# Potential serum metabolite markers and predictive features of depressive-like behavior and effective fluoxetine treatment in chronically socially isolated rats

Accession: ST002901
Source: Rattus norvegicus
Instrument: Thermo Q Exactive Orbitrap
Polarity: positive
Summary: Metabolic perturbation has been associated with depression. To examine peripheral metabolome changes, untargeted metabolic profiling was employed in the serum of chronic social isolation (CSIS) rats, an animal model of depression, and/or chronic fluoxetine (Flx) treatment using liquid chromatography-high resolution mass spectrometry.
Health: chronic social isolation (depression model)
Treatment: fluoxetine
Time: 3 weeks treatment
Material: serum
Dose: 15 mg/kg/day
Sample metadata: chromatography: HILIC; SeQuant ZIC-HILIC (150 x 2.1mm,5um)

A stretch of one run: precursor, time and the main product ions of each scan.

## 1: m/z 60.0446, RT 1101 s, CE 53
strong (>30%): 60.056
medium (5-30%): 60.045 60.081

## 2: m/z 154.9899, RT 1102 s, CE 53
strong (>30%): 50.267 69.640 72.667 72.938 111.398 114.495

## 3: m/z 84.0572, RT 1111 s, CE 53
strong (>30%): 56.050
medium (5-30%): 52.869 56.188 60.555

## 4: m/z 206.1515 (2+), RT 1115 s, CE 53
strong (>30%): 125.016
medium (5-30%): 58.066 67.055 70.065 84.081 95.050 103.054 115.054 116.063 120.081 128.062 129.070 141.010 151.031 165.011 179.063 206.153
weak (<5%): 60.081 84.261 89.039 104.654 110.351 138.996 154.077 163.031 186.176 189.048 197.194 207.703 211.069 215.652 244.350 318.599

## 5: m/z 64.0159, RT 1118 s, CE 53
strong (>30%): 51.275 53.444 53.755 53.887 54.129 54.241 56.978 57.425 58.268 58.390 58.683 58.931 60.227 61.448 61.977 62.287 62.455

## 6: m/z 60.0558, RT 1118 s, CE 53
strong (>30%): 60.056
medium (5-30%): 60.045 60.081

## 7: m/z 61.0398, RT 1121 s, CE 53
strong (>30%): 61.040
weak (<5%): 61.085

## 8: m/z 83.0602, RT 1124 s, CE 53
strong (>30%): 83.061
medium (5-30%): 74.097

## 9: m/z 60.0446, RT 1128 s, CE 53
strong (>30%): 60.056
medium (5-30%): 60.045 60.081

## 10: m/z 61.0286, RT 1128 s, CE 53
strong (>30%): 61.040
weak (<5%): 61.085

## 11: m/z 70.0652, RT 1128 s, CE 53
strong (>30%): 70.065
weak (<5%): 51.794

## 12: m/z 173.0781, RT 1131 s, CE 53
strong (>30%): 50.078 58.998 86.097 161.079 173.079

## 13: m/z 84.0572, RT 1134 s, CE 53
strong (>30%): 56.050
medium (5-30%): 51.261 66.680 75.215 77.352

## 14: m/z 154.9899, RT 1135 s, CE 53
strong (>30%): 117.138 129.973 134.095

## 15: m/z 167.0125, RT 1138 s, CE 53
strong (>30%): 56.965 84.960 90.042 102.971 125.016 126.019 153.163

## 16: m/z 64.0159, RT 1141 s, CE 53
strong (>30%): 53.342 54.101 54.720 61.280 64.018

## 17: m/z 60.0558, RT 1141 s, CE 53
strong (>30%): 60.056
medium (5-30%): 60.045 60.081

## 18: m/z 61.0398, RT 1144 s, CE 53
strong (>30%): 61.040
weak (<5%): 58.919

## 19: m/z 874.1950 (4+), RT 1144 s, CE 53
strong (>30%): 1093.565 1093.899 1094.239 1207.127 1311.981 2594.501 2640.569 3347.213
medium (5-30%): 331.997 909.492

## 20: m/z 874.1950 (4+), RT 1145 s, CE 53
strong (>30%): 1093.224 1093.558 1093.894 1094.234
medium (5-30%): 322.399 360.261 428.951 460.260 510.945 518.050 582.814 879.225 1250.949 1592.148 2655.382 3472.369

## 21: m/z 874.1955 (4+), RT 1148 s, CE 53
strong (>30%): 1093.564 1093.894 1094.234 1094.565 1378.659
medium (5-30%): 260.497 415.811 424.155 708.110 808.582

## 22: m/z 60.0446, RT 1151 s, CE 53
strong (>30%): 60.056
medium (5-30%): 60.045 60.081

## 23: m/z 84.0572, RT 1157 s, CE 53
strong (>30%): 56.050
medium (5-30%): 55.869 56.664 57.307 79.866

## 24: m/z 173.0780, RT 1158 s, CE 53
strong (>30%): 62.122 62.458 73.462 86.097 124.865 165.581 173.080
medium (5-30%): 64.620 157.297

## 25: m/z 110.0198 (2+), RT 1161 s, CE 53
strong (>30%): 50.851 51.834 68.347 75.188 78.621 82.065 132.660 133.138 164.833 187.583

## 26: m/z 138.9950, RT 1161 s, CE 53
strong (>30%): 51.287 72.016 113.964

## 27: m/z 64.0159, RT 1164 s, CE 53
strong (>30%): 55.420 61.823 62.512

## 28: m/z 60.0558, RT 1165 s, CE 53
strong (>30%): 60.056
medium (5-30%): 60.045 60.081

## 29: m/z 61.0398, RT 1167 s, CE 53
strong (>30%): 61.040
weak (<5%): 61.085

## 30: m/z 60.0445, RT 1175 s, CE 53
strong (>30%): 60.056
medium (5-30%): 60.045 60.081

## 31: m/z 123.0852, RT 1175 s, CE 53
strong (>30%): 80.050 96.045
medium (5-30%): 77.092 104.910

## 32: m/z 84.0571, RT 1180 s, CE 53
strong (>30%): 56.050
medium (5-30%): 66.911 69.998

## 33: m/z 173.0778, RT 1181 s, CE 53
strong (>30%): 81.014 86.097 91.949 93.946 173.079

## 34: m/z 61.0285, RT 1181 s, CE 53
strong (>30%): 61.040
weak (<5%): 59.908 61.084

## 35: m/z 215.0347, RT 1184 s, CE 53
strong (>30%): 62.929 64.893 81.045 83.061 161.987 171.993 174.009

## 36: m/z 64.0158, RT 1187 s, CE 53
strong (>30%): 54.611

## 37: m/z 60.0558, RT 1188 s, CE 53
strong (>30%): 60.056
weak (<5%): 58.054

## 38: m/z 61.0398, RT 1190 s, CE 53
strong (>30%): 61.040
weak (<5%): 61.085

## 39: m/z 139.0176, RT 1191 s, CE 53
strong (>30%): 50.816 51.695 54.189 54.691 56.057 56.965 65.331 69.452 72.271 73.459 85.139 88.003 90.788 109.540 121.698 135.416
medium (5-30%): 53.708

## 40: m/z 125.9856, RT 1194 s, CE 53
strong (>30%): 52.585 56.747 61.424 72.198 103.386
